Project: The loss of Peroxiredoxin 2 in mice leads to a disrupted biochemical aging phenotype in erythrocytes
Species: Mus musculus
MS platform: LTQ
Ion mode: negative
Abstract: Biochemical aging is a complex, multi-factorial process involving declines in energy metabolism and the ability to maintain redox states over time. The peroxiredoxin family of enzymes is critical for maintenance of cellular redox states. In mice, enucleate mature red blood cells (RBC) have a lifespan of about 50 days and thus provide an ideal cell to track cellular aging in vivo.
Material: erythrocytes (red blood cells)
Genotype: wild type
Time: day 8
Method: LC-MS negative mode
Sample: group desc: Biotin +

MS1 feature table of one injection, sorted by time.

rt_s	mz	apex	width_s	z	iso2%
323	631.1	8.8e3	8	-	-
323	680.4	7.1e3	3	1	-
323	630.2	6.9e3	3	-	-
323	567.7	5.6e3	5	-	-
323	889.2	4.0e3	3	-	-
323	722.7	3.9e3	3	-	-
323	750.5	3.5e3	3	-	-
323	335.3	1.2e4	3	-	-
323	244.2	1.1e4	4	-	-
323	619.3	9.9e3	2	-	-
323	392.5	9.7e3	4	-	-
323	206.3	5.1e3	4	-	-
323	336.3	4.8e3	3	-	-
323	238.2	4.1e3	4	-	-
323	526.4	3.9e3	2	-	-
323	818.3	1.2e4	2	-	-
323	286.4	1.2e4	4	-	-
323	837.7	9.3e3	7	-	-
323	528.3	8.9e3	3	-	-
323	470.1	8.3e3	3	-	-
323	504.3	6.5e3	5	-	-
323	639.2	6.0e3	4	-	-
323	203.1	5.4e3	9	-	-
323	661.9	5.4e3	6	-	-
323	288.2	5.3e3	2	-	-
323	462.3	4.6e3	3	-	-
323	247.2	4.2e3	11	-	-
323	552.6	3.9e3	4	-	-
324	431.4	1.2e4	3	-	-
324	822.2	9.8e3	3	-	-
324	170.3	9.4e3	4	-	-
324	468.6	9.2e3	4	-	-
324	554.6	8.2e3	3	-	-
324	452.6	8.1e3	4	-	-
324	763.6	7.7e3	4	-	-
324	635.7	7.0e3	6	-	-
324	416.4	6.7e3	4	-	-
324	522.3	5.1e3	4	-	-
324	160.3	3.7e3	1	-	-
324	585.2	3.7e3	2	-	-
324	258.4	8.4e3	3	-	-
324	383.4	7.0e3	3	-	-
324	488.8	6.9e3	2	-	-
324	531.4	6.5e3	6	-	-
324	556.5	6.5e3	8	-	-
324	592.5	4.9e3	6	-	-
324	711.3	4.8e3	5	-	-
324	684.5	3.4e3	4	-	-
324	934.4	2.8e3	3	-	-
324	309.3	1.5e4	2	-	-
324	437.4	1.4e4	4	-	-
324	875.7	1.3e4	3	-	-
324	420.4	1.3e4	3	-	-
324	427.0	1.0e4	3	-	-
324	369.2	1.0e4	6	-	-
324	430.5	9.7e3	2	-	-
324	496.2	9.7e3	2	-	-
324	513.5	9.4e3	4	-	-
324	442.8	8.9e3	3	-	-
324	390.4	8.7e3	2	-	-
324	261.2	7.9e3	4	-	-
324	868.3	5.8e3	5	-	-
324	624.7	4.5e3	5	-	-
324	582.3	4.1e3	3	-	-
324	889.8	4.0e3	2	-	-
324	776.6	3.6e3	3	-	-
324	676.1	3.5e3	3	-	-
324	588.9	2.7e3	4	-	-
325	425.3	1.5e4	6	-	-
325	601.2	1.3e4	2	-	-
325	392.9	9.5e3	3	-	-
325	637.4	8.4e3	5	-	-
325	451.4	8.4e3	4	-	-
325	692.3	8.4e3	2	-	-
325	521.4	8.0e3	6	-	-
325	652.7	7.7e3	2	-	-
325	498.5	5.0e3	11	-	-
325	454.1	4.5e3	4	-	-
325	772.5	3.6e3	2	-	-
325	526.8	9.7e3	2	-	-
325	642.2	9.7e3	2	-	-
325	495.3	8.1e3	11	-	-
325	870.1	7.5e3	7	-	-
325	428.5	6.9e3	6	-	-
325	665.0	4.6e3	2	-	-
325	524.2	4.5e3	3	-	-
326	396.3	1.5e4	3	-	-
326	457.3	1.3e4	10	-	-
326	169.2	1.2e4	6	-	-
326	350.2	1.2e4	2	-	-
326	374.4	9.0e3	4	-	-
326	361.3	8.8e3	5	-	-
326	638.4	8.7e3	5	-	-
326	516.3	7.9e3	3	-	-
326	194.2	7.3e3	3	-	-
326	100.3	7.3e3	2	-	-
326	670.5	6.1e3	4	-	-
326	605.6	5.8e3	3	-	-
326	750.9	5.3e3	3	-	-
326	900.6	4.7e3	2	-	-
